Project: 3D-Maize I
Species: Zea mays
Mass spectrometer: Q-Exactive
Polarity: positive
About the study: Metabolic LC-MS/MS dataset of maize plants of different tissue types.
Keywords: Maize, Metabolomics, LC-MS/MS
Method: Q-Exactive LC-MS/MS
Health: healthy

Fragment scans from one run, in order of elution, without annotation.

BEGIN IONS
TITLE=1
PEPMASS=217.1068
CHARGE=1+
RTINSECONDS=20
217.110 66
174.087 5
173.084 43
158.083 7
156.076 9
155.070 100
130.033 5
129.056 20
111.046 45
109.103 5
101.061 6
87.045 9
83.087 5
83.051 25
END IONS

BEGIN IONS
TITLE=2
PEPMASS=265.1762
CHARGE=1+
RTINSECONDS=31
243.920 6
241.954 6
220.118 9
205.105 12
204.102 100
204.075 3
202.107 10
188.092 14
177.057 5
160.097 11
147.044 46
146.081 5
142.086 7
120.082 4
END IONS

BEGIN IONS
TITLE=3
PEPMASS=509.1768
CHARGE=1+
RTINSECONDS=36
493.282 4
364.116 1
182.045 6
167.090 9
166.086 81
164.034 16
149.060 2
136.039 2
131.049 3
129.139 2
121.084 10
120.081 100
112.112 1
103.055 2
END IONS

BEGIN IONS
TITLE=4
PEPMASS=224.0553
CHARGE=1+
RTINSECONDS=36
224.059 100
208.064 68
196.064 75
181.040 17
180.068 42
179.061 34
178.089 24
178.053 22
166.016 14
165.044 24
155.977 19
137.049 33
132.083 15
123.046 20
END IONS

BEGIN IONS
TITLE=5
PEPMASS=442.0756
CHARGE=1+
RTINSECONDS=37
442.075 31
380.014 9
219.054 16
191.057 8
173.045 41
166.088 18
145.051 18
127.039 100
122.072 10
120.083 33
109.030 57
99.046 19
97.030 52
85.030 19
END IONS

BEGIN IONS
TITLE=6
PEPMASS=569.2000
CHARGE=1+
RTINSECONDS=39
397.018 11
382.049 4
280.015 3
277.004 8
242.068 5
224.055 19
219.019 4
196.063 8
188.073 3
167.091 9
166.086 72
164.036 3
121.086 8
120.081 100
END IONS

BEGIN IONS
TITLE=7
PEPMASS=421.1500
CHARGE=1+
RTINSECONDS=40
242.066 16
231.051 6
225.059 12
224.055 100
224.035 5
213.040 3
197.064 7
196.060 56
181.037 11
171.013 4
164.036 3
153.057 6
137.047 6
85.030 3
END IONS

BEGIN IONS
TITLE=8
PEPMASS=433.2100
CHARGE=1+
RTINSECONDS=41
433.206 31
398.020 4
389.187 6
252.959 5
217.111 15
208.064 9
198.024 4
173.083 19
156.076 8
155.070 100
129.056 3
127.077 5
111.046 10
83.050 6
END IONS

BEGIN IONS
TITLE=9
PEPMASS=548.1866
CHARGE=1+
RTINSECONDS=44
359.062 1
206.101 5
205.097 32
189.074 13
188.071 100
164.037 1
159.094 3
147.065 1
146.060 19
144.082 4
132.082 1
118.066 1
END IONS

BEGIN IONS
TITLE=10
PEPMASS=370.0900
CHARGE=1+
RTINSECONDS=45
370.089 37
208.041 13
190.052 6
182.045 16
178.060 10
177.055 59
164.034 100
162.055 18
147.046 9
145.030 15
136.041 18
127.041 10
109.030 7
85.030 15
END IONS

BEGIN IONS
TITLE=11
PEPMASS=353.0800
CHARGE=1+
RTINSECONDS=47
353.084 61
192.063 100
191.034 7
185.042 21
175.039 12
146.062 13
145.050 17
127.041 33
109.030 11
105.020 21
99.045 8
97.030 19
87.009 7
85.029 31
END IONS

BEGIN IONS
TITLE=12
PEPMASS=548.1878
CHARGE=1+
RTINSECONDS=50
206.101 5
205.097 32
189.074 14
188.071 100
188.047 3
164.036 1
159.094 3
147.065 3
146.060 22
144.081 4
118.067 2
END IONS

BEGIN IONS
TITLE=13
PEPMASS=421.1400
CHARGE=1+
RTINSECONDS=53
243.072 2
242.066 18
225.059 16
224.055 100
224.025 4
197.064 6
196.060 58
182.042 1
181.037 13
179.060 1
164.037 3
153.057 5
137.047 5
85.030 3
END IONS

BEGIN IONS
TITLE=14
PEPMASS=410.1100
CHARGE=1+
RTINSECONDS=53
410.107 100
384.083 3
366.067 38
348.059 3
318.051 8
306.049 3
294.049 3
290.054 4
282.049 5
249.057 4
248.053 33
240.038 4
213.126 4
185.045 10
END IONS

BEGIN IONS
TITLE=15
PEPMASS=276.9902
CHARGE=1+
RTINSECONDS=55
276.991 17
253.975 27
229.975 19
225.980 25
215.996 28
211.964 33
197.985 77
177.007 27
172.097 100
164.034 98
158.997 28
136.039 16
98.976 15
87.045 62
END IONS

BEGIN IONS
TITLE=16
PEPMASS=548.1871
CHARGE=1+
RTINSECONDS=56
206.100 4
205.097 29
189.074 15
188.071 100
164.035 2
159.092 3
147.065 2
146.060 21
144.081 4
132.082 1
118.067 2
97.030 1
END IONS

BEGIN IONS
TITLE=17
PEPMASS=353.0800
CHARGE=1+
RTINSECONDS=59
353.084 100
192.067 36
191.035 22
185.042 85
174.058 18
164.036 17
147.045 7
146.060 58
145.051 7
127.041 23
109.030 20
97.030 13
85.030 19
81.035 7
END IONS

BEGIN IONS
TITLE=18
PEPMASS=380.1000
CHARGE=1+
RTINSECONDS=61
380.095 100
235.889 1
233.031 1
221.104 1
219.048 2
218.046 14
198.111 1
192.065 5
185.044 4
147.045 1
85.030 1
END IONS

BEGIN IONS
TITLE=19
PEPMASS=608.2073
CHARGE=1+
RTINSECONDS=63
206.103 6
205.097 33
189.074 14
188.071 100
159.094 4
147.065 2
146.060 22
144.082 4
118.066 1
END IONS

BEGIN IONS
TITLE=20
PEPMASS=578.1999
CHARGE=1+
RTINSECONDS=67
206.104 4
205.097 30
203.083 2
189.074 15
188.071 100
188.047 3
159.094 3
147.065 1
146.060 21
144.083 3
118.067 3
END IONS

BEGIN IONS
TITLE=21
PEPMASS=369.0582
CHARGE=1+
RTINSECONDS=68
208.060 14
207.068 7
190.050 12
178.059 12
177.055 100
162.055 34
159.103 2
147.045 3
146.034 3
145.029 33
127.040 2
117.035 2
97.030 2
85.029 8
END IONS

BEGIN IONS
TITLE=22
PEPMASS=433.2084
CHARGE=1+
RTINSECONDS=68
433.207 37
389.188 10
272.027 7
217.107 13
208.064 10
198.022 11
180.014 8
173.081 20
156.076 10
155.070 100
129.056 5
127.077 3
111.046 16
83.051 7
END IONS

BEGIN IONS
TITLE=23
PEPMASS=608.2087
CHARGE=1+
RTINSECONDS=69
206.101 4
205.097 32
190.077 1
189.074 13
188.071 100
159.092 3
147.066 2
146.060 20
144.083 3
118.065 2
END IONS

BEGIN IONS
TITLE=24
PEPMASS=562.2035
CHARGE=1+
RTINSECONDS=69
206.104 3
205.097 29
189.074 14
188.071 100
188.047 3
178.052 2
159.094 4
147.065 2
146.060 19
144.083 3
END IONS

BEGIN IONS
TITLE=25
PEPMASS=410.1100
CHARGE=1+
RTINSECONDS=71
410.106 100
266.986 2
249.061 4
248.053 34
248.029 2
237.031 1
230.044 1
213.126 1
188.074 4
185.042 8
146.061 2
145.911 1
123.033 1
END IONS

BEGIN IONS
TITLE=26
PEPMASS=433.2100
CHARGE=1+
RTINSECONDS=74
433.207 41
389.188 8
272.116 2
271.064 2
217.111 14
208.064 18
198.025 6
194.047 3
173.083 18
156.074 11
155.070 100
127.077 2
111.045 14
83.051 7
END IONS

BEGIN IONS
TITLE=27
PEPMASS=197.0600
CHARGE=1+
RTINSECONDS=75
197.064 6
179.053 25
178.050 100
153.055 7
151.058 16
150.055 82
140.071 23
140.047 10
137.047 6
135.032 4
125.060 4
123.044 6
122.060 8
95.050 7
END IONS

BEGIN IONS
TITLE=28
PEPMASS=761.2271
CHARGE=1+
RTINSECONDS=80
242.070 6
226.074 5
224.055 19
208.060 18
197.066 2
196.060 36
194.048 6
181.038 2
179.056 10
178.050 100
166.052 4
164.036 2
150.055 11
137.049 2
END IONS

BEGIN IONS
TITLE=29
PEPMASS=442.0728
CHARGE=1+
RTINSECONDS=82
414.075 17
397.068 14
396.060 95
336.044 66
312.039 94
294.029 100
288.041 14
279.089 46
270.033 55
252.022 15
237.030 18
208.063 41
201.041 13
185.044 36
END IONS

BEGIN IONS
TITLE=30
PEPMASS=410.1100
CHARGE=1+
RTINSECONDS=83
410.106 100
345.000 3
308.996 1
267.993 1
266.983 5
257.002 1
249.060 4
248.053 34
248.030 2
230.044 1
213.127 4
203.056 3
185.045 10
116.072 1
END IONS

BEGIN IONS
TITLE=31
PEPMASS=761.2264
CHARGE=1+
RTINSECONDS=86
242.066 4
226.071 4
225.063 3
224.055 21
212.059 2
208.064 17
197.064 4
196.060 39
194.048 2
181.040 2
179.053 9
178.050 100
166.052 3
150.055 8
END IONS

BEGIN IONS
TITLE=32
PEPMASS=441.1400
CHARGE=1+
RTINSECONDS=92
441.137 100
414.079 4
396.062 12
365.128 5
336.038 6
312.039 12
294.028 17
279.084 19
270.028 8
252.022 4
233.078 11
211.100 5
185.042 8
167.073 5
END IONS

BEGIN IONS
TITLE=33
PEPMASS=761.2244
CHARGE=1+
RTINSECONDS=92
242.066 5
226.071 4
225.059 3
224.055 23
209.064 2
208.060 20
197.064 5
196.060 39
194.045 4
181.036 2
179.053 11
178.050 100
166.050 4
150.055 10
END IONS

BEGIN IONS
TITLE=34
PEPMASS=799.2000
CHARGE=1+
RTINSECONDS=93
442.148 15
442.083 7
441.137 34
427.106 20
426.100 100
426.045 8
410.113 13
396.094 19
380.101 9
312.043 8
231.048 45
203.053 18
191.058 12
185.042 77
END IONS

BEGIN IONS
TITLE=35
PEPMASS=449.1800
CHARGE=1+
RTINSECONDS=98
434.219 3
433.207 24
288.058 24
287.055 100
268.085 3
242.066 20
225.063 11
224.055 71
217.110 6
197.066 3
196.063 36
181.038 6
173.083 7
155.070 21
END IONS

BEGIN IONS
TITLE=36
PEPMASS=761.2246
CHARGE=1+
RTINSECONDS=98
242.066 6
226.071 5
225.059 3
224.055 23
212.055 3
209.064 3
208.060 23
197.064 4
196.060 40
194.045 6
179.053 10
178.050 100
166.050 5
150.055 9
END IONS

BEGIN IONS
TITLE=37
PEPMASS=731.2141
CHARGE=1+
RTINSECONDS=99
212.055 6
197.064 3
196.060 31
195.048 2
194.045 18
179.053 10
178.050 100
167.054 1
166.050 15
150.055 10
85.029 1
END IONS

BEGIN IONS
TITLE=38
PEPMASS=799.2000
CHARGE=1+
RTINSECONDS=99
495.091 4
441.138 6
427.105 23
426.100 100
410.112 4
396.092 15
266.983 8
231.047 39
209.988 5
203.053 16
191.058 12
186.049 6
185.042 64
166.052 4
END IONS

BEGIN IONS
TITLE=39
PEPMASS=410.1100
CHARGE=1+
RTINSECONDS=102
410.106 100
344.996 1
266.987 4
249.060 4
248.053 31
248.030 2
230.046 1
222.079 1
213.124 5
203.056 2
185.042 14
176.034 2
127.040 1
85.029 1
END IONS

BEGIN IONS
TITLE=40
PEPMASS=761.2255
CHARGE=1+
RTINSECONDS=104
242.066 7
226.071 6
225.059 4
224.055 25
212.055 2
209.064 3
208.060 27
197.064 4
196.060 38
194.045 6
179.053 11
178.050 100
166.050 6
150.055 10
END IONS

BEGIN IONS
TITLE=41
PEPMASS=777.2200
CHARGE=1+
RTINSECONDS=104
242.066 31
225.059 12
224.055 100
212.055 28
208.060 6
197.064 6
196.060 61
195.048 8
194.045 72
181.037 10
178.050 20
167.053 6
166.050 63
153.054 4
END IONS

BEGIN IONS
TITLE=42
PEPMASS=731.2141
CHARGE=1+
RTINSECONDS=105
212.055 7
197.064 3
196.060 31
195.048 2
194.045 18
179.053 10
178.050 100
167.054 1
166.050 15
150.055 10
END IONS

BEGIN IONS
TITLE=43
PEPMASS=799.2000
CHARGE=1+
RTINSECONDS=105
427.104 18
427.024 3
426.100 100
396.091 13
266.983 5
264.048 4
232.052 3
231.047 32
209.988 4
203.053 12
191.055 11
186.048 3
185.042 54
166.052 4
END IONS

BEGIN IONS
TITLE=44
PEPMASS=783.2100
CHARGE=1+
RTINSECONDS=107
443.020 3
427.104 12
426.100 65
411.124 14
410.106 39
381.098 19
380.095 100
264.048 6
248.053 7
231.047 12
218.042 9
203.053 6
191.055 4
185.042 27
END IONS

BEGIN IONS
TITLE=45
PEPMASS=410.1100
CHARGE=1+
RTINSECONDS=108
410.106 100
266.987 2
249.055 4
248.053 31
248.029 1
230.045 1
222.078 1
220.120 1
213.126 1
203.056 3
185.042 16
176.072 1
176.035 3
127.040 1
END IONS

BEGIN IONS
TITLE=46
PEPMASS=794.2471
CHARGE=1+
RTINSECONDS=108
426.101 5
243.069 5
242.066 50
225.059 14
224.055 100
224.035 5
224.025 4
212.055 11
197.064 5
196.060 46
194.045 16
181.037 8
166.050 14
153.057 3
END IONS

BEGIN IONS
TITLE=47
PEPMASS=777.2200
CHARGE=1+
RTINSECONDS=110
242.066 31
225.059 12
224.055 100
212.055 25
208.060 6
197.064 4
196.060 50
195.048 7
194.045 65
181.037 7
178.050 13
167.053 5
166.050 52
137.047 4
END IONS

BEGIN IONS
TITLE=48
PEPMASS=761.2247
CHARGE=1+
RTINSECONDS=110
242.066 10
226.071 7
225.059 5
224.055 37
212.055 4
209.064 4
208.060 30
197.064 5
196.060 42
194.045 9
179.053 11
178.050 100
166.050 7
150.055 10
END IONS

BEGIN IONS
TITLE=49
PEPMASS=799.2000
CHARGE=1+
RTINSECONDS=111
427.104 20
426.100 100
411.125 5
397.096 4
396.091 24
266.987 4
264.048 4
231.047 35
209.988 3
203.053 14
191.055 9
186.049 4
185.042 59
166.050 3
END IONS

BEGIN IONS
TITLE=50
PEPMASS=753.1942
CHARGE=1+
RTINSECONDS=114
396.091 5
382.100 2
381.098 19
380.095 100
296.062 1
231.047 3
219.045 1
218.042 10
203.053 1
185.042 9
END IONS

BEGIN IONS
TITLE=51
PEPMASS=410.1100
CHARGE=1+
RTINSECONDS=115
410.106 100
395.089 1
266.987 1
249.060 4
248.053 33
248.029 2
230.046 2
222.079 1
203.052 3
186.049 1
185.042 14
176.071 3
176.034 2
130.067 1
END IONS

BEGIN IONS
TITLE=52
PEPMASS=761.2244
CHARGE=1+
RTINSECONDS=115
242.066 4
226.071 8
224.055 19
212.055 3
209.064 4
208.060 35
197.064 4
196.060 39
194.045 7
180.066 3
179.053 11
178.050 100
166.050 6
150.055 10
END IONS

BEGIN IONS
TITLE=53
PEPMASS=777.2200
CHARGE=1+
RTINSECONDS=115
242.066 31
225.059 12
224.055 100
212.055 34
208.060 11
197.064 7
196.060 75
195.048 9
194.045 85
181.037 12
178.050 28
167.053 7
166.050 73
153.054 5
END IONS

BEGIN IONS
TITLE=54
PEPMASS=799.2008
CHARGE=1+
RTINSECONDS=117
427.104 19
426.101 100
411.119 3
410.104 5
396.092 12
266.982 5
232.054 4
231.047 45
209.988 4
203.053 16
191.055 11
186.046 5
185.042 76
178.053 4
END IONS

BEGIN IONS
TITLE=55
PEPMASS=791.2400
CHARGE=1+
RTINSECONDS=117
242.066 7
227.074 3
226.071 23
225.059 4
224.055 25
209.064 12
208.060 100
196.060 15
194.047 3
193.037 3
181.037 3
180.066 10
178.050 9
166.052 2
END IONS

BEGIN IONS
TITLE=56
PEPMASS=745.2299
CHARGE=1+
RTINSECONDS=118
227.074 2
226.071 16
212.055 14
209.064 10
208.060 84
197.064 3
196.060 29
194.045 37
193.037 2
180.066 7
179.053 10
178.050 100
166.050 31
150.055 10
END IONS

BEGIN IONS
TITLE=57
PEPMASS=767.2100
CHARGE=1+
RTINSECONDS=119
412.113 2
411.109 21
410.106 100
396.091 8
382.101 1
381.098 7
380.095 33
249.057 3
248.053 18
231.047 6
230.042 1
218.042 4
203.053 2
185.042 15
END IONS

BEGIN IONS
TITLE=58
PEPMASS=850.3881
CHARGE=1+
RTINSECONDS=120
495.288 4
494.284 36
493.281 100
493.213 4
493.182 3
476.264 3
464.254 5
265.086 13
251.070 5
229.202 5
224.055 6
214.191 3
155.118 6
98.097 5
END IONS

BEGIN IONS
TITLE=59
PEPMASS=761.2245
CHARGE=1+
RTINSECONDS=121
242.066 5
226.071 11
224.055 20
212.055 5
209.064 6
208.060 47
197.064 4
196.060 43
194.045 11
180.066 3
179.053 11
178.050 100
166.050 8
150.055 10
END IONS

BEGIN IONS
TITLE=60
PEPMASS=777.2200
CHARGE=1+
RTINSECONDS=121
242.066 24
225.059 13
224.055 100
212.055 33
208.060 7
197.064 6
196.060 71
195.048 11
194.045 96
181.037 12
178.050 15
167.053 8
166.050 86
153.054 6
END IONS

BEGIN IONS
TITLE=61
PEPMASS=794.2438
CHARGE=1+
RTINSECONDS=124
243.069 6
242.066 50
225.059 12
224.055 100
212.055 11
197.064 7
196.060 63
195.048 2
194.045 19
181.037 11
166.050 16
153.054 5
137.047 3
85.029 2
END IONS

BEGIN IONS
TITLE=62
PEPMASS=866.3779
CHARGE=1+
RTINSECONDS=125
495.286 4
494.284 36
493.281 100
493.213 4
493.182 3
464.255 5
450.237 4
266.094 3
265.086 15
251.070 6
229.202 7
214.191 3
155.118 10
98.097 4
END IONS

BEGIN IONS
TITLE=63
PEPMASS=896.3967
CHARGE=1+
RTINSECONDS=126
495.287 4
494.284 34
493.281 100
476.254 4
464.255 6
450.237 3
266.094 3
265.086 15
251.070 6
229.206 6
214.192 4
155.118 10
100.076 3
98.097 5
END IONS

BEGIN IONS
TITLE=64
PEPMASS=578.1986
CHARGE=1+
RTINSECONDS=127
578.198 4
343.149 6
342.145 28
325.118 12
214.071 8
204.085 14
203.082 100
177.055 29
158.080 4
157.076 28
150.055 5
145.028 6
140.071 8
130.065 5
END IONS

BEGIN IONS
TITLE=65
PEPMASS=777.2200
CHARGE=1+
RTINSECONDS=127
493.280 9
242.066 23
225.059 12
224.055 94
213.059 5
212.055 38
197.064 6
196.061 68
195.052 11
194.045 100
181.037 11
178.052 17
167.053 10
166.050 85
END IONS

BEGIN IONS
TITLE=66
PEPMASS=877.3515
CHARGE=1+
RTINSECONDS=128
495.287 4
494.284 34
493.281 100
476.255 3
464.254 5
450.238 3
322.143 3
266.089 3
265.086 14
251.070 5
229.202 5
214.191 3
155.118 7
98.097 4
END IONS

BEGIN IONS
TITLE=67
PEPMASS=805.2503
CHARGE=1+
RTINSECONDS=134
226.071 11
225.062 6
224.055 19
197.064 8
196.061 64
195.051 5
194.045 28
181.037 9
178.050 4
167.053 9
166.050 100
153.055 5
137.047 4
123.044 4
END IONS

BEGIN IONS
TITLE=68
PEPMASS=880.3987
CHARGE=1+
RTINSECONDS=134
495.287 6
494.284 39
493.281 100
493.212 4
464.254 6
450.239 4
266.089 4
265.086 18
251.070 6
229.202 6
214.191 4
155.118 10
119.049 3
98.097 5
END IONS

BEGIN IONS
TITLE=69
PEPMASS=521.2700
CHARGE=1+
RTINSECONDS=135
521.276 100
266.089 19
265.086 76
257.197 22
239.187 20
229.206 11
166.050 23
163.076 17
161.060 10
155.118 37
151.039 18
131.049 46
120.058 15
119.051 27
END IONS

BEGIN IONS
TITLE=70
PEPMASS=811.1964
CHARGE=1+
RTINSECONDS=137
424.085 8
410.106 17
395.062 27
380.092 25
379.087 100
231.047 32
213.037 9
185.042 30
169.047 17
157.047 11
125.021 9
113.021 11
97.027 9
96.019 10
END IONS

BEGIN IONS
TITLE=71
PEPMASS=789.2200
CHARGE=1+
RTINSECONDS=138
226.071 12
208.060 2
196.061 8
195.050 4
194.045 33
179.053 2
178.050 19
167.053 8
166.050 100
138.055 2
123.044 4
122.060 2
110.060 2
95.050 2
END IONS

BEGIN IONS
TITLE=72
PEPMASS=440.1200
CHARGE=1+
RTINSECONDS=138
410.102 30
409.098 100
246.037 63
185.042 41
178.050 33
169.047 54
157.047 28
141.054 31
128.045 24
127.037 24
125.023 24
113.021 30
96.019 28
95.011 24
END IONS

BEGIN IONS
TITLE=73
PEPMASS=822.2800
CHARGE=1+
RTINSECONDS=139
438.100 3
256.081 24
226.071 10
225.062 11
224.055 37
208.060 6
197.064 11
196.060 100
194.045 14
181.037 13
167.054 5
166.050 44
153.054 7
137.047 3
END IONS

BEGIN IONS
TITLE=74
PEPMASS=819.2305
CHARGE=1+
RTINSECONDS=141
242.066 3
226.071 11
225.060 3
224.055 24
208.060 9
196.060 14
195.050 4
194.045 30
181.037 2
167.053 9
166.050 100
138.055 2
123.044 4
122.060 3
END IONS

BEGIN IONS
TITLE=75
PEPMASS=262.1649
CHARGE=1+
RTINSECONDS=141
202.110 4
193.141 4
173.082 2
159.082 2
158.083 5
155.072 2
139.077 2
123.118 6
120.981 11
120.059 6
102.971 26
102.093 5
84.960 100
81.071 5
END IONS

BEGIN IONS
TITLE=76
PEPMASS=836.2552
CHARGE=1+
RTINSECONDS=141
242.066 14
227.074 3
226.071 23
225.059 10
224.055 71
197.064 2
196.060 21
195.050 5
194.045 34
181.037 4
167.053 8
166.050 100
138.055 2
123.044 3
END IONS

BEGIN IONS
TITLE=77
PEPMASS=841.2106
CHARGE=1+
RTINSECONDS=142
455.099 21
454.095 95
410.105 19
380.091 23
379.087 100
259.042 32
249.980 14
231.047 50
213.037 66
191.055 17
185.042 34
169.047 24
113.021 11
96.019 11
END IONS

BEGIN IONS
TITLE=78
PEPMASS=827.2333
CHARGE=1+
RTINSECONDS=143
440.116 29
410.103 30
409.098 100
379.087 37
246.037 30
231.047 30
185.042 33
169.047 29
157.047 19
141.052 15
125.021 14
113.021 18
97.027 14
96.019 15
END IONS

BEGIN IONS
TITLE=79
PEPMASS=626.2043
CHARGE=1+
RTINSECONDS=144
410.105 14
380.091 21
379.087 100
285.087 10
231.047 31
186.049 8
185.042 30
169.047 15
157.047 9
128.045 8
125.021 8
113.021 9
97.028 9
96.019 10
END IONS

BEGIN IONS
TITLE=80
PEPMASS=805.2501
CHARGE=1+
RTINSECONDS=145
256.081 5
226.071 10
225.062 7
224.055 17
197.064 7
196.060 68
195.050 4
194.045 25
181.037 11
167.053 9
166.050 100
153.055 6
137.047 4
123.044 4
END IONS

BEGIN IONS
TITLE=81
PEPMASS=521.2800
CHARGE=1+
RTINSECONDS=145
521.276 100
504.251 8
493.281 8
419.197 5
266.089 22
265.086 98
257.197 29
239.186 27
229.202 9
157.134 6
155.118 42
120.058 18
119.049 29
91.055 5
END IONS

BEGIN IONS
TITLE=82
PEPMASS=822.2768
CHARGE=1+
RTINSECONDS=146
257.085 3
256.081 22
238.071 3
226.071 7
225.062 10
224.055 35
197.064 11
196.060 100
194.045 10
181.037 13
167.053 3
166.050 33
153.055 7
137.047 4
END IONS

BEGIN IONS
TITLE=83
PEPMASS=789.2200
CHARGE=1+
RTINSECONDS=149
226.071 10
208.060 2
196.061 9
195.049 5
194.045 37
179.053 3
178.050 19
167.053 8
166.050 100
138.055 3
123.044 4
122.060 3
110.060 3
95.050 2
END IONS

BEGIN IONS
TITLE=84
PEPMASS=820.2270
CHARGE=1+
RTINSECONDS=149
402.104 2
224.055 2
213.059 3
212.055 23
196.061 5
195.048 10
194.045 100
167.053 2
166.050 28
138.055 1
127.039 2
110.060 2
109.029 2
95.050 1
END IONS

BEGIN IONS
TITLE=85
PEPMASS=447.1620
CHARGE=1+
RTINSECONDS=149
287.060 10
224.055 57
212.055 13
197.067 6
196.061 40
195.048 15
194.045 100
181.037 10
166.050 37
154.052 6
153.057 5
127.041 7
109.030 6
85.030 5
END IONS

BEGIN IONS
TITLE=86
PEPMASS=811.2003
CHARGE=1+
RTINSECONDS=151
424.084 12
410.105 16
408.091 8
380.091 23
379.087 100
259.047 9
231.047 32
213.037 14
185.045 29
169.047 16
157.049 10
128.045 9
113.021 9
96.019 8
END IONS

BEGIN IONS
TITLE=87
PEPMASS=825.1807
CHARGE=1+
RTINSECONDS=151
425.089 16
424.085 80
409.098 8
407.083 17
380.090 8
379.087 30
296.062 8
260.050 7
259.042 57
231.048 36
214.041 10
213.037 100
185.043 12
169.047 23
END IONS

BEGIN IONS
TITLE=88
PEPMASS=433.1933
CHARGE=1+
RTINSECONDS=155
226.071 4
224.055 5
208.064 4
196.060 13
195.051 5
194.045 18
167.053 10
166.050 100
155.070 13
138.055 3
127.039 2
123.044 4
122.060 3
95.050 2
END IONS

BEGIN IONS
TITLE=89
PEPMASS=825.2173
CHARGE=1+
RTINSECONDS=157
410.105 15
408.087 12
407.083 49
380.092 23
379.087 100
259.047 9
231.048 27
213.038 17
185.042 36
169.047 57
157.049 10
141.054 9
97.028 9
96.019 17
END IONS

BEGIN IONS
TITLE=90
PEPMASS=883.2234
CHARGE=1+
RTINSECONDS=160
468.111 15
438.097 28
437.093 96
407.083 23
260.053 7
259.042 15
246.037 42
230.043 10
214.045 7
213.037 20
185.042 14
169.047 100
153.018 7
141.052 12
END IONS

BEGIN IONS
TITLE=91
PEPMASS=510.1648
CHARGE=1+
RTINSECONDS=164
349.111 2
348.108 8
331.100 10
330.097 40
303.105 21
302.102 100
287.079 3
286.071 2
270.076 3
242.081 3
238.079 6
237.075 6
209.081 2
85.029 4
END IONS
